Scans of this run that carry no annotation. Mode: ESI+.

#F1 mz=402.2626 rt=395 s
[123.116, 100],
[129.090, 74],
[132.018, 90],
[133.090, 92],
[346.852, 72],
[352.811, 72],
[361.372, 96],
[380.389, 100],
[381.187, 75],
[383.039, 78]

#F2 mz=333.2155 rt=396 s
[174.074, 4],
[207.053, 8],
[218.102, 5],
[249.117, 5],
[251.081, 5],
[259.094, 4],
[277.097, 6],
[311.199, 13],
[322.067, 5],
[333.211, 100]

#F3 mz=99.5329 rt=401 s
[79.019, 40],
[79.375, 16],
[88.025, 80],
[90.528, 44],
[97.031, 100]

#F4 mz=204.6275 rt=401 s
[81.074, 34],
[86.976, 39],
[131.005, 37],
[134.995, 31],
[149.015, 95],
[153.003, 37],
[167.021, 100],
[193.113, 37],
[197.804, 32],
[202.121, 86]

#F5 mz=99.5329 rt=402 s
[87.004, 14],
[88.024, 100],
[97.029, 36],
[98.026, 20]

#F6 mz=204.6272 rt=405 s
[81.067, 13],
[90.976, 15],
[112.027, 18],
[114.033, 18],
[131.002, 22],
[149.011, 67],
[167.022, 100],
[169.155, 20],
[193.117, 24],
[202.125, 24]

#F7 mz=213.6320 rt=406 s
[79.052, 31],
[93.073, 33],
[131.001, 52],
[149.015, 67],
[167.022, 100],
[168.025, 33],
[193.122, 79],
[202.117, 57],
[209.946, 35],
[211.127, 53]

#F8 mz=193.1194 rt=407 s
[97.093, 40],
[108.089, 40],
[112.989, 18],
[135.002, 35],
[149.011, 24],
[158.970, 36],
[167.025, 100],
[169.989, 27],
[176.976, 32],
[193.122, 45]

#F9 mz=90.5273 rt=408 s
[79.018, 100],
[79.515, 39],
[80.017, 42],
[88.024, 78]

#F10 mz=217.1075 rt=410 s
[149.013, 9],
[157.080, 9],
[167.025, 17],
[172.027, 5],
[187.022, 9],
[195.037, 4],
[211.778, 3],
[217.106, 100]

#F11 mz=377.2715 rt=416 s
[195.126, 100],
[206.104, 86],
[232.850, 69],
[294.878, 56],
[318.871, 77],
[319.391, 73],
[339.912, 61],
[340.901, 59],
[356.210, 66],
[361.386, 57]

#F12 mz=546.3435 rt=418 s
[89.060, 7],
[251.084, 7],
[281.249, 11],
[283.258, 7],
[370.894, 4],
[394.828, 4],
[543.329, 8],
[543.832, 15],
[544.385, 5],
[546.336, 100]

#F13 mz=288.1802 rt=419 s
[183.075, 64],
[196.038, 44],
[207.057, 37],
[233.068, 34],
[251.080, 100],
[255.233, 81],
[266.191, 40],
[270.132, 38],
[275.207, 34],
[277.098, 76]

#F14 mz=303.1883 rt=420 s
[257.226, 11],
[260.134, 7],
[267.161, 17],
[279.131, 6],
[285.171, 6],
[286.188, 5],
[298.911, 8],
[301.178, 6],
[301.200, 8],
[303.186, 100]

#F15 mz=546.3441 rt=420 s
[177.169, 71],
[264.081, 72],
[265.123, 72],
[267.918, 71],
[361.718, 81],
[454.755, 82],
[475.738, 100],
[537.289, 97],
[543.315, 91],
[543.826, 71]

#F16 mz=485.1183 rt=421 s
[127.114, 44],
[209.080, 45],
[271.199, 54],
[312.912, 46],
[367.872, 45],
[375.183, 52],
[458.230, 53],
[465.233, 100],
[483.225, 52],
[483.357, 55]

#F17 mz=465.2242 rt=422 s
[221.133, 41],
[253.182, 41],
[275.855, 52],
[276.275, 44],
[289.203, 100],
[290.210, 54],
[393.831, 50],
[401.192, 45],
[403.277, 87],
[405.265, 46]

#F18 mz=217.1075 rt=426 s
[156.053, 16],
[157.016, 8],
[174.069, 15],
[187.139, 14],
[196.206, 8],
[198.013, 10],
[198.954, 10],
[199.047, 6],
[217.107, 100]

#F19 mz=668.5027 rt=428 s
[89.061, 7],
[123.119, 7],
[133.082, 11],
[179.176, 6],
[219.210, 6],
[281.247, 73],
[282.249, 10],
[434.053, 6],
[651.469, 32],
[668.493, 100]

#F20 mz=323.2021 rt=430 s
[174.082, 10],
[196.097, 11],
[205.087, 8],
[226.884, 8],
[234.896, 8],
[277.096, 13],
[281.246, 9],
[291.084, 9],
[306.253, 9],
[323.199, 100]

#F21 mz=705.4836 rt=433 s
[221.141, 1],
[463.245, 1],
[465.233, 1],
[701.436, 2],
[701.941, 11],
[702.437, 6],
[702.939, 2],
[703.441, 1],
[703.481, 1],
[705.476, 100]

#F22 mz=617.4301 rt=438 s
[161.065, 4],
[196.085, 3],
[284.267, 3],
[311.288, 5],
[372.200, 4],
[613.888, 24],
[614.386, 32],
[614.885, 13],
[615.387, 6],
[617.423, 100]

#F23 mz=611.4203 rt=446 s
[135.118, 5],
[158.130, 5],
[262.918, 5],
[283.267, 7],
[309.281, 10],
[321.133, 6],
[384.841, 5],
[555.767, 6],
[590.297, 5],
[611.414, 100]

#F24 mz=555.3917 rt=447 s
[123.117, 3],
[232.124, 2],
[309.278, 5],
[310.286, 6],
[321.131, 2],
[488.787, 3],
[519.728, 3],
[549.378, 2],
[553.296, 3],
[555.386, 100]

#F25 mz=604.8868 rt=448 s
[87.047, 13],
[219.165, 14],
[309.279, 16],
[331.171, 11],
[530.778, 10],
[595.756, 10],
[601.408, 26],
[602.362, 11],
[602.417, 32],
[604.882, 100]

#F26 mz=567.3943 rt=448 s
[133.080, 17],
[269.251, 22],
[283.260, 58],
[310.280, 18],
[406.353, 17],
[455.166, 18],
[497.739, 15],
[502.293, 21],
[565.476, 19],
[567.391, 100]

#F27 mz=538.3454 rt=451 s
[124.086, 13],
[161.064, 13],
[283.263, 44],
[285.287, 11],
[309.281, 14],
[326.247, 14],
[401.231, 13],
[495.321, 16],
[536.337, 11],
[538.341, 100]

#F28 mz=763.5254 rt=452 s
[313.193, 2],
[476.257, 2],
[605.626, 2],
[617.730, 3],
[648.386, 3],
[701.365, 3],
[704.413, 4],
[741.411, 2],
[761.492, 3],
[763.517, 100]

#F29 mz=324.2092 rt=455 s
[80.951, 34],
[133.975, 38],
[153.128, 27],
[233.069, 33],
[282.998, 14],
[283.263, 100],
[284.261, 32],
[295.113, 46],
[321.123, 40],
[322.125, 23]

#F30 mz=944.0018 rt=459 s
[261.084, 4],
[342.307, 4],
[675.177, 5],
[712.617, 6],
[723.205, 5],
[795.367, 5],
[869.319, 5],
[931.037, 6],
[941.627, 7],
[943.989, 100]

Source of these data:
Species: Homo sapiens
MS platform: maXis
Study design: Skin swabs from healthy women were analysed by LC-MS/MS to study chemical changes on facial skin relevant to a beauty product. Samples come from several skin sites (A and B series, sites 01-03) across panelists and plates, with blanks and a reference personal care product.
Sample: extract: ethanol-water 1:1; clinical group: healthy; method: C18 reverse phase, ESI positive, maXis; material: facial skin swab
Project: Shiseido skin samples
